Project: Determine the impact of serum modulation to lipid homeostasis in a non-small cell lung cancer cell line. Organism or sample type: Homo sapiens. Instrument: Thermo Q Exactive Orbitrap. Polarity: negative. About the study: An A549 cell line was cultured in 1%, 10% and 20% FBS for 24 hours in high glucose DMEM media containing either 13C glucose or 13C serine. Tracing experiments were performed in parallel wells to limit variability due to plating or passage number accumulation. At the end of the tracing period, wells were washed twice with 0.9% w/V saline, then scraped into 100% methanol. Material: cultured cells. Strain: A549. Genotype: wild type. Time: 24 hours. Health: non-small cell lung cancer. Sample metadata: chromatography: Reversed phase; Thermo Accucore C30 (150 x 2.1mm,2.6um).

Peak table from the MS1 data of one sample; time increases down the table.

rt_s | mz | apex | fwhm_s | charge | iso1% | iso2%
1815 | 873.193 | 5.1e4 | 28 | - | - | -
1816 | 591.123 | 4.8e4 | 17 | - | - | -
1817 | 855.202 | 7.4e4 | 558 | - | - | -
1817 | 1065.253 | 8.8e4 | 88 | - | - | -
1817 | 1047.242 | 4.9e4 | 27 | - | - | -
1818 | 1114.240 | 4.7e4 | 5 | - | - | -
1818 | 908.175 | 4.6e4 | 7 | - | - | -
1818 | 521.117 | 4.4e4 | 11 | - | - | -
1818 | 485.100 | 5.9e4 | 43 | - | - | -
1818 | 1013.242 | 4.9e4 | 13 | - | - | -
1819 | 555.499 | 5.4e4 | 59 | - | - | -
1820 | 1142.207 | 5.1e4 | 5 | - | - | -
1820 | 1041.200 | 4.6e4 | 7 | - | - | -
1820 | 524.136 | 4.4e4 | 19 | - | - | -
1821 | 1007.181 | 5.4e4 | 22 | - | - | -
1821 | 495.479 | 4.9e4 | 71 | - | - | -
1821 | 558.103 | 4.4e4 | 25 | - | - | -
1821 | 738.143 | 4.4e4 | 12 | - | - | -
1823 | 802.216 | 5.0e4 | 15 | - | - | -
1823 | 1078.193 | 4.6e4 | 20 | - | - | -
1823 | 1013.242 | 4.6e4 | 4 | - | - | -
1823 | 987.224 | 4.9e4 | 12 | - | - | -
1825 | 543.097 | 4.9e4 | 33 | - | - | -
1825 | 1041.199 | 5.0e4 | 4 | - | - | -
1826 | 789.212 | 5.3e4 | 171 | - | - | -
1826 | 719.130 | 4.4e4 | 12 | - | - | -
1827 | 1127.289 | 4.8e4 | 5 | - | - | -
1827 | 697.149 | 4.7e4 | 17 | - | - | -
1827 | 680.195 | 4.7e4 | 11 | - | - | -
1827 | 1100.218 | 4.4e4 | 35 | - | - | -
1829 | 1040.228 | 6.0e4 | 174 | - | - | -
1829 | 1142.207 | 5.9e4 | 7 | - | - | -
1830 | 602.166 | 1.2e5 | 1006 | - | - | -
1830 | 1110.224 | 5.0e4 | 4 | - | - | -
1830 | 473.100 | 4.6e4 | 15 | - | - | -
1831 | 1013.177 | 2.1e5 | 616 | - | - | -
1831 | 866.231 | 4.8e4 | 12 | - | - | -
1831 | 1046.206 | 4.6e4 | 11 | - | - | -
1831 | 796.178 | 5.5e4 | 9 | - | - | -
1831 | 477.086 | 4.5e4 | 8 | - | - | -
1831 | 1174.243 | 4.5e4 | 15 | - | - | -
1832 | 793.168 | 2.6e5 | 1007 | - | - | -
1832 | 661.185 | 5.0e4 | 104 | - | - | -
1832 | 719.130 | 4.5e4 | 28 | - | - | -
1833 | 312.172 | 1.8e5 | 869 | - | - | -
1833 | 1109.232 | 1.3e5 | 221 | - | - | -
1833 | 808.222 | 5.2e4 | 15 | - | - | -
1833 | 566.085 | 5.0e4 | 17 | - | - | -
1833 | 720.128 | 1.5e5 | 603 | - | - | -
1833 | 713.159 | 7.7e4 | 841 | - | - | -
1833 | 469.104 | 4.3e4 | 21 | - | - | -
1833 | 972.190 | 4.3e4 | 7 | - | - | -
1834 | 949.164 | 2.6e5 | 618 | - | - | -
1834 | 933.195 | 5.7e4 | 104 | - | - | -
1834 | 313.165 | 4.8e4 | 26 | - | - | -
1834 | 461.100 | 4.7e4 | 55 | - | - | -
1834 | 521.117 | 4.5e4 | 18 | - | - | -
1834 | 1051.239 | 5.1e4 | 3 | - | - | -
1836 | 553.124 | 8.8e4 | 815 | - | - | -
1836 | 1057.209 | 9.7e4 | 355 | - | - | -
1836 | 526.107 | 4.4e4 | 7 | - | - | -
1837 | 572.119 | 4.8e4 | 24 | - | - | -
1837 | 1111.256 | 4.7e4 | 20 | - | - | -
1837 | 913.137 | 4.7e4 | 25 | - | - | -
1837 | 950.167 | 8.4e4 | 369 | - | - | -
1837 | 972.190 | 5.2e4 | 40 | - | - | -
1837 | 473.099 | 4.5e4 | 29 | - | - | -
1838 | 427.093 | 4.6e4 | 17 | - | - | -
1839 | 622.117 | 6.7e4 | 848 | - | - | -
1839 | 543.097 | 4.8e4 | 37 | - | - | -
1839 | 602.130 | 5.4e4 | 53 | - | - | -
1839 | 825.193 | 4.9e4 | 12 | - | - | -
1839 | 583.515 | 4.8e4 | 6 | - | - | -
1839 | 565.145 | 4.6e4 | 17 | - | - | -
1839 | 802.157 | 4.5e4 | 17 | - | - | -
1839 | 879.152 | 4.4e4 | 8 | - | - | -
1840 | 905.199 | 6.1e4 | 388 | - | - | -
1840 | 506.126 | 5.4e4 | 281 | - | - | -
1840 | 783.143 | 5.2e4 | 7 | - | - | -
1840 | 597.131 | 4.6e4 | 25 | - | - | -
1840 | 923.210 | 6.0e4 | 262 | - | - | -
1840 | 1114.240 | 5.0e4 | 17 | - | - | -
1841 | 634.153 | 5.4e4 | 9 | - | - | -
1841 | 1142.207 | 4.8e4 | 5 | - | - | -
1841 | 1135.208 | 4.8e4 | 18 | - | - | -
1843 | 1104.212 | 1.3e5 | 579 | - | - | -
1843 | 1168.256 | 5.5e4 | 78 | - | - | -
1843 | 396.146 | 4.6e4 | 7 | - | - | -
1844 | 738.143 | 4.9e4 | 34 | - | - | -
1845 | 805.204 | 4.4e4 | 8 | - | - | -
1846 | 1142.207 | 4.5e4 | 6 | - | - | -
1847 | 1050.226 | 5.3e4 | 66 | - | - | -
1847 | 1013.242 | 4.5e4 | 15 | - | - | -
1849 | 1037.223 | 4.8e4 | 12 | - | - | -
1849 | 1078.193 | 4.7e4 | 14 | - | - | -
1850 | 634.153 | 4.9e4 | 12 | - | - | -
1850 | 853.227 | 4.6e4 | 31 | - | - | -
1852 | 1041.200 | 5.1e4 | 10 | - | - | -
1852 | 597.131 | 4.3e4 | 8 | - | - | -
1853 | 801.154 | 1.7e5 | 1010 | - | - | -
1853 | 681.152 | 1.2e5 | 817 | - | - | -
1853 | 1046.207 | 4.6e4 | 7 | - | - | -
1853 | 997.209 | 4.6e4 | 23 | - | - | -
1855 | 908.175 | 5.0e4 | 6 | - | - | -
1855 | 1036.204 | 4.7e4 | 9 | - | - | -
1855 | 340.203 | 8.0e4 | 815 | - | - | -
1855 | 983.229 | 6.1e4 | 342 | - | - | -
1855 | 1105.214 | 5.1e4 | 74 | - | - | -
1855 | 808.222 | 5.1e4 | 21 | - | - | -
1855 | 753.128 | 4.7e4 | 11 | - | - | -
1856 | 976.214 | 4.7e4 | 18 | - | - | -
1856 | 495.479 | 4.6e4 | 12 | - | - | -
1856 | 744.208 | 5.4e4 | 204 | - | - | -
1856 | 396.146 | 4.6e4 | 7 | - | - | -
1856 | 1111.256 | 4.6e4 | 11 | - | - | -
1857 | 697.149 | 5.3e4 | 51 | - | - | -
1858 | 538.152 | 5.3e4 | 75 | - | - | -
1859 | 873.193 | 5.4e4 | 22 | - | - | -
1859 | 525.471 | 5.1e4 | 64 | - | - | -
1859 | 327.180 | 6.1e4 | 257 | - | - | -
1859 | 427.093 | 5.7e4 | 12 | - | - | -
1860 | 1116.248 | 7.0e4 | 556 | - | - | -
1860 | 577.116 | 4.8e4 | 40 | - | - | -
1861 | 591.123 | 4.4e4 | 23 | - | - | -
1862 | 783.143 | 5.6e4 | 24 | - | - | -
1863 | 1078.193 | 5.4e4 | 16 | - | - | -
1863 | 1041.199 | 4.7e4 | 9 | - | - | -
1864 | 526.107 | 4.3e4 | 23 | - | - | -
1864 | 719.129 | 4.3e4 | 14 | - | - | -
1865 | 1014.180 | 8.7e4 | 97 | - | - | -
1865 | 477.086 | 5.0e4 | 40 | - | - | -
1865 | 499.436 | 4.9e4 | 18 | - | - | -
1865 | 982.193 | 4.8e4 | 15 | - | - | -
1865 | 511.123 | 4.4e4 | 12 | - | - | -
1865 | 1016.216 | 2.0e5 | 617 | - | - | -
1865 | 1141.741 | 1.1e5 | 172 | - | - | -
1865 | 647.130 | 5.3e4 | 142 | - | - | -
1865 | 1005.194 | 4.8e4 | 47 | - | - | -
1865 | 908.174 | 4.4e4 | 11 | - | - | -
1866 | 493.086 | 8.0e4 | 262 | - | - | -
1866 | 1071.193 | 4.5e4 | 4 | - | - | -
1866 | 1111.257 | 4.4e4 | 4 | - | - | -
1866 | 485.100 | 4.4e4 | 40 | - | - | -
1866 | 677.141 | 8.8e4 | 917 | - | - | -
1866 | 975.183 | 4.5e4 | 18 | - | - | -
1866 | 723.163 | 4.4e4 | 17 | - | - | -
1867 | 613.127 | 1.1e5 | 776 | - | - | -
1867 | 987.224 | 4.7e4 | 10 | - | - | -
1868 | 1127.289 | 4.5e4 | 12 | - | - | -
1869 | 630.116 | 6.2e4 | 243 | - | - | -
1869 | 1110.223 | 5.0e4 | 5 | - | - | -
1871 | 873.194 | 4.7e4 | 8 | - | - | -
1871 | 879.184 | 9.2e4 | 550 | - | - | -
1871 | 231.932 | 4.3e4 | 11 | - | - | -
1872 | 1037.222 | 5.3e4 | 43 | - | - | -
1874 | 716.178 | 1.7e5 | 1009 | - | - | -
1874 | 507.102 | 1.0e5 | 931 | - | - | -
1874 | 853.226 | 4.7e4 | 47 | - | - | -
1875 | 526.107 | 4.5e4 | 39 | - | - | -
1876 | 969.215 | 5.2e4 | 19 | - | - | -
1878 | 913.137 | 5.2e4 | 35 | - | - | -
1878 | 469.104 | 4.8e4 | 32 | - | - | -
1879 | 1182.240 | 9.2e4 | 611 | - | - | -
1879 | 976.214 | 5.5e4 | 11 | - | - | -
1880 | 783.143 | 5.1e4 | 25 | - | - | -
1880 | 473.099 | 4.5e4 | 27 | - | - | -
1881 | 557.099 | 2.3e5 | 1007 | - | - | -
1881 | 817.141 | 5.4e4 | 126 | - | - | -
1881 | 847.157 | 6.4e4 | 381 | - | - | -
1881 | 1047.241 | 5.8e4 | 28 | - | - | -
1881 | 572.119 | 4.9e4 | 39 | - | - | -
1881 | 930.243 | 4.9e4 | 7 | - | - | -
1882 | 869.181 | 6.5e4 | 286 | - | - | -
1882 | 377.097 | 6.5e4 | 778 | - | - | -
1882 | 1071.225 | 5.5e4 | 18 | - | - | -
1882 | 738.143 | 4.5e4 | 22 | - | - | -
1882 | 1071.194 | 4.3e4 | 10 | - | - | -
1883 | 700.146 | 1.3e5 | 1016 | - | - | -
1884 | 1079.190 | 1.0e5 | 575 | - | - | -
1885 | 591.124 | 4.4e4 | 11 | - | - | -
1886 | 577.117 | 5.0e4 | 8 | - | - | -
1886 | 1041.200 | 4.8e4 | 20 | - | - | -
1887 | 783.143 | 5.9e4 | 8 | - | - | -
1887 | 1036.204 | 5.0e4 | 36 | - | - | -
1887 | 975.183 | 4.8e4 | 20 | - | - | -
1890 | 987.225 | 5.5e4 | 23 | - | - | -
1890 | 1013.242 | 4.4e4 | 9 | - | - | -
1890 | 912.199 | 5.4e4 | 24 | - | - | -
1890 | 555.499 | 5.3e4 | 34 | - | - | -
1890 | 602.130 | 4.8e4 | 15 | - | - | -
1890 | 511.123 | 4.6e4 | 6 | - | - | -
1891 | 1142.206 | 5.1e4 | 11 | - | - | -
1891 | 873.193 | 4.5e4 | 18 | - | - | -
1892 | 1063.274 | 6.0e4 | 71 | - | - | -
1892 | 796.179 | 5.5e4 | 82 | - | - | -
1893 | 1013.712 | 4.9e4 | 5 | - | - | -
1894 | 1080.230 | 1.8e5 | 618 | - | - | -
1894 | 808.222 | 4.6e4 | 11 | - | - | -
1894 | 597.131 | 5.1e4 | 63 | - | - | -
1894 | 313.165 | 4.6e4 | 20 | - | - | -
1895 | 1110.224 | 4.6e4 | 5 | - | - | -
1895 | 495.479 | 4.6e4 | 17 | - | - | -
1895 | 753.128 | 4.5e4 | 6 | - | - | -
1895 | 599.147 | 6.2e4 | 751 | - | - | -
1895 | 783.143 | 5.7e4 | 17 | - | - | -
1895 | 565.145 | 5.3e4 | 62 | - | - | -
1896 | 1168.224 | 1.2e5 | 577 | - | - | -
1896 | 1041.199 | 5.1e4 | 5 | - | - | -
1898 | 634.153 | 4.6e4 | 27 | - | - | -
1898 | 521.117 | 4.5e4 | 10 | - | - | -
1900 | 1178.253 | 5.0e4 | 7 | - | - | -
1900 | 251.071 | 4.5e4 | 29 | - | - | -
1900 | 761.162 | 5.9e4 | 194 | - | - | -
1901 | 873.194 | 5.8e4 | 3 | - | - | -
1901 | 913.138 | 4.6e4 | 11 | - | - | -
1901 | 719.130 | 4.5e4 | 31 | - | - | -
1901 | 1100.219 | 4.5e4 | 17 | - | - | -
1902 | 849.123 | 5.7e4 | 469 | - | - | -
1903 | 1063.274 | 5.3e4 | 2 | - | - | -
1905 | 972.190 | 4.8e4 | 12 | - | - | -
1906 | 632.133 | 1.6e5 | 615 | 1 | 21 | -
1906 | 296.890 | 5.0e4 | 43 | - | - | -
1906 | 509.495 | 4.7e4 | 51 | - | - | -
1906 | 719.131 | 4.5e4 | 10 | - | - | -
1908 | 886.152 | 9.7e4 | 473 | - | - | -
1908 | 461.100 | 5.6e4 | 164 | - | - | -
1908 | 410.162 | 4.7e4 | 57 | - | - | -
1909 | 1050.226 | 5.5e4 | 6 | - | - | -
1909 | 1185.295 | 5.3e4 | 123 | - | - | -
1909 | 647.130 | 4.5e4 | 9 | - | - | -
1909 | 723.163 | 4.4e4 | 10 | - | - | -
1910 | 467.447 | 5.3e4 | 140 | - | - | -
1910 | 697.149 | 4.6e4 | 10 | - | - | -
1911 | 499.436 | 4.7e4 | 15 | - | - | -
1912 | 872.237 | 4.5e4 | 4 | - | - | -
1913 | 753.128 | 4.6e4 | 26 | - | - | -
1913 | 526.107 | 4.5e4 | 19 | - | - | -
1913 | 1168.256 | 5.4e4 | 14 | - | - | -
1914 | 1142.206 | 5.5e4 | 6 | - | - | -
1914 | 908.177 | 4.4e4 | 6 | - | - | -
1915 | 738.143 | 4.8e4 | 14 | - | - | -
1916 | 897.187 | 1.3e5 | 662 | - | - | -
1916 | 912.200 | 4.8e4 | 6 | - | - | -
1916 | 1037.223 | 4.8e4 | 18 | - | - | -
1916 | 969.214 | 4.6e4 | 23 | - | - | -
1916 | 997.210 | 4.6e4 | 23 | - | - | -
1917 | 1078.193 | 6.3e4 | 48 | - | - | -
1917 | 231.932 | 4.6e4 | 12 | - | - | -
1917 | 623.129 | 1.1e5 | 802 | - | - | -
1917 | 1036.204 | 5.7e4 | 12 | - | - | -
1917 | 1127.289 | 5.0e4 | 21 | - | - | -
1918 | 655.162 | 5.3e4 | 85 | - | - | -
1919 | 913.137 | 5.0e4 | 12 | - | - | -
1920 | 1110.221 | 4.8e4 | 4 | - | - | -
1920 | 558.103 | 4.4e4 | 7 | - | - | -
1920 | 738.143 | 4.5e4 | 15 | - | - | -
1920 | 567.121 | 4.4e4 | 4 | - | - | -
1921 | 911.169 | 4.9e4 | 39 | - | - | -
1921 | 525.471 | 4.4e4 | 31 | - | - | -
1922 | 521.117 | 4.4e4 | 33 | - | - | -
1922 | 982.194 | 4.6e4 | 13 | - | - | -
1923 | 858.186 | 8.1e4 | 422 | - | - | -
1923 | 873.194 | 5.2e4 | 12 | - | - | -
1923 | 1013.242 | 4.7e4 | 3 | - | - | -
1924 | 1065.253 | 9.6e4 | 62 | - | - | -
1924 | 783.143 | 5.5e4 | 19 | - | - | -
1924 | 1050.226 | 5.2e4 | 27 | 1 | 69 | -
1924 | 1033.228 | 4.5e4 | 5 | - | - | -
1925 | 545.158 | 7.2e4 | 859 | - | - | -
1925 | 987.224 | 4.7e4 | 4 | - | - | -
1925 | 1071.226 | 4.4e4 | 44 | - | - | -
1926 | 809.180 | 7.1e4 | 104 | - | - | -
1926 | 825.193 | 5.2e4 | 10 | - | - | -
1926 | 469.104 | 4.4e4 | 48 | - | - | -
1926 | 1142.207 | 5.2e4 | 8 | - | - | -
1926 | 805.204 | 4.6e4 | 15 | - | - | -
1927 | 1077.191 | 1.9e5 | 507 | - | - | -
1928 | 1081.232 | 7.9e4 | 594 | - | - | -
1929 | 976.214 | 5.0e4 | 55 | - | - | -
1929 | 545.099 | 9.1e4 | 653 | - | - | -
1929 | 1037.223 | 5.6e4 | 11 | - | - | -
1930 | 485.100 | 4.9e4 | 59 | - | - | -
1930 | 634.153 | 4.7e4 | 23 | - | - | -
1930 | 951.162 | 1.2e5 | 550 | - | - | -
1930 | 1066.252 | 8.3e4 | 459 | - | - | -
1930 | 919.215 | 7.5e4 | 783 | - | - | -
1930 | 555.499 | 4.6e4 | 31 | - | - | -
1931 | 602.130 | 5.3e4 | 101 | - | - | -
1931 | 577.116 | 4.9e4 | 56 | - | - | -
1932 | 1114.240 | 4.6e4 | 44 | - | - | -
1932 | 495.479 | 4.5e4 | 9 | - | - | -
1932 | 758.126 | 1.2e5 | 538 | - | - | -
1932 | 869.181 | 5.4e4 | 96 | - | - | -
1932 | 873.194 | 5.4e4 | 8 | - | - | -
1933 | 825.176 | 6.9e4 | 426 | - | - | -
1933 | 697.149 | 4.8e4 | 19 | - | - | -
1933 | 975.183 | 4.6e4 | 34 | - | - | -
1933 | 1036.204 | 5.2e4 | 11 | - | - | -
1933 | 473.100 | 5.2e4 | 41 | - | - | -
1933 | 1013.713 | 4.7e4 | 6 | - | - | -
1934 | 523.133 | 2.0e5 | 946 | - | - | -
1934 | 1141.205 | 1.7e5 | 417 | - | - | -
1934 | 313.165 | 4.6e4 | 14 | - | - | -
1935 | 1174.243 | 5.6e4 | 28 | - | - | -
1935 | 969.214 | 4.8e4 | 15 | - | - | -
1936 | 565.145 | 5.6e4 | 77 | - | - | -
1936 | 499.436 | 4.9e4 | 21 | - | - | -
1936 | 987.224 | 4.8e4 | 11 | - | - | -
1937 | 912.170 | 1.5e5 | 598 | - | - | -
1937 | 1045.720 | 7.0e4 | 366 | - | - | -
1937 | 661.185 | 5.3e4 | 51 | - | - | -
1938 | 1169.227 | 6.7e4 | 228 | - | - | -
1938 | 591.124 | 6.1e4 | 14 | - | - | -
1938 | 911.169 | 5.5e4 | 36 | - | - | -
1939 | 1144.243 | 1.7e5 | 606 | - | - | -
1939 | 1130.266 | 7.8e4 | 494 | - | - | -
1939 | 647.130 | 4.9e4 | 34 | - | - | -
1939 | 982.194 | 4.5e4 | 6 | - | - | -
1939 | 784.142 | 1.5e5 | 617 | - | - | -
1939 | 593.067 | 7.3e4 | 905 | - | - | -
1939 | 526.107 | 5.0e4 | 15 | - | - | -
1939 | 825.193 | 4.5e4 | 19 | - | - | -
1940 | 592.100 | 9.9e4 | 556 | - | - | -
1940 | 1077.728 | 8.6e4 | 51 | - | - | -
1940 | 753.128 | 6.0e4 | 12 | - | - | -
1942 | 1041.200 | 5.8e4 | 18 | - | - | -
1942 | 783.142 | 5.6e4 | 19 | - | - | -
1942 | 1001.241 | 9.0e4 | 103 | - | - | -
1943 | 657.080 | 8.0e4 | 904 | - | - | -
1943 | 746.182 | 5.4e4 | 9 | - | - | -
1943 | 1105.214 | 5.0e4 | 20 | - | - | -
1944 | 656.114 | 1.3e5 | 574 | - | - | -
1944 | 719.128 | 4.4e4 | 12 | - | - | -
1944 | 723.163 | 4.4e4 | 11 | - | - | -
1944 | 1142.232 | 1.4e5 | 160 | - | - | -
1944 | 1037.225 | 4.5e4 | 3 | - | - | -
1944 | 555.499 | 4.3e4 | 18 | - | - | -
1945 | 972.190 | 5.5e4 | 23 | - | - | -
1945 | 473.099 | 4.6e4 | 7 | - | - | -
1945 | 674.130 | 5.2e4 | 16 | - | - | -
1945 | 1144.206 | 4.8e4 | 8 | - | - | -
1945 | 538.152 | 4.8e4 | 11 | - | - | -
1945 | 521.117 | 4.6e4 | 23 | - | - | -
1946 | 1153.241 | 1.0e5 | 848 | - | - | -
1946 | 597.132 | 4.4e4 | 27 | - | - | -
1947 | 1005.195 | 5.0e4 | 69 | - | - | -
1947 | 913.137 | 4.3e4 | 18 | - | - | -
1948 | 558.103 | 4.5e4 | 51 | - | - | -
1948 | 499.436 | 4.5e4 | 11 | - | - | -
1949 | 976.184 | 1.4e5 | 604 | 1 | 28 | -
1949 | 1119.222 | 8.1e4 | 30 | - | - | -
1949 | 889.189 | 7.3e4 | 336 | - | - | -
1949 | 725.198 | 5.7e4 | 78 | - | - | -
1949 | 1050.227 | 4.7e4 | 15 | - | - | -
1949 | 873.193 | 5.2e4 | 10 | - | - | -
1949 | 783.143 | 5.2e4 | 13 | - | - | -
1949 | 908.175 | 4.8e4 | 51 | - | - | -
1950 | 1185.238 | 6.2e4 | 257 | - | - | -
1950 | 1185.295 | 5.0e4 | 22 | - | - | -
1951 | 1047.242 | 5.3e4 | 87 | - | - | -
1951 | 1142.207 | 5.2e4 | 9 | - | - | -
1951 | 1025.214 | 1.2e5 | 535 | - | - | -
1951 | 313.165 | 5.2e4 | 30 | - | - | -
1952 | 938.224 | 8.3e4 | 271 | - | - | -
1952 | 591.123 | 5.2e4 | 25 | - | - | -
1952 | 647.130 | 4.8e4 | 18 | - | - | -
1952 | 1063.274 | 5.7e4 | 106 | - | - | -
1955 | 1037.224 | 4.3e4 | 26 | - | - | -
1956 | 1061.222 | 4.5e4 | 4 | - | - | -
1958 | 1143.202 | 9.3e4 | 567 | - | - | -
1958 | 933.195 | 5.0e4 | 37 | - | - | -
1959 | 597.132 | 4.3e4 | 7 | - | - | -
1960 | 697.149 | 5.3e4 | 44 | - | - | -
1960 | 969.214 | 5.5e4 | 8 | - | - | -
1961 | 1041.200 | 4.5e4 | 15 | - | - | -
1961 | 1168.256 | 5.9e4 | 141 | - | - | -
1962 | 1142.207 | 5.5e4 | 24 | - | - | -
1962 | 1071.225 | 4.9e4 | 29 | - | - | -
1962 | 719.130 | 4.3e4 | 9 | - | - | -
1963 | 1046.206 | 5.2e4 | 14 | - | - | -
1963 | 511.123 | 4.4e4 | 15 | - | - | -
1964 | 911.169 | 4.7e4 | 18 | - | - | -
1964 | 1173.747 | 9.3e4 | 79 | - | - | -
1965 | 1002.238 | 8.7e4 | 501 | - | - | -
1965 | 912.200 | 4.3e4 | 7 | 1 | 92 | -
1967 | 987.225 | 5.0e4 | 16 | - | - | -
1967 | 975.183 | 5.0e4 | 15 | - | - | -
1970 | 525.471 | 4.7e4 | 30 | - | - | -
1970 | 976.214 | 4.9e4 | 29 | - | - | -
1973 | 874.173 | 4.4e4 | 5 | - | - | -
1974 | 1046.206 | 5.8e4 | 8 | - | - | -
1974 | 439.416 | 5.3e4 | 74 | - | - | -
1974 | 572.119 | 4.8e4 | 15 | - | - | -
1974 | 953.204 | 8.8e4 | 359 | - | - | -
1974 | 473.099 | 4.9e4 | 14 | - | - | -
1974 | 969.214 | 4.4e4 | 14 | - | - | -
1977 | 577.116 | 4.4e4 | 17 | - | - | -
1978 | 1174.243 | 5.2e4 | 8 | - | - | -
1979 | 805.204 | 4.9e4 | 11 | - | - | -
1979 | 1110.227 | 4.8e4 | 6 | - | - | -
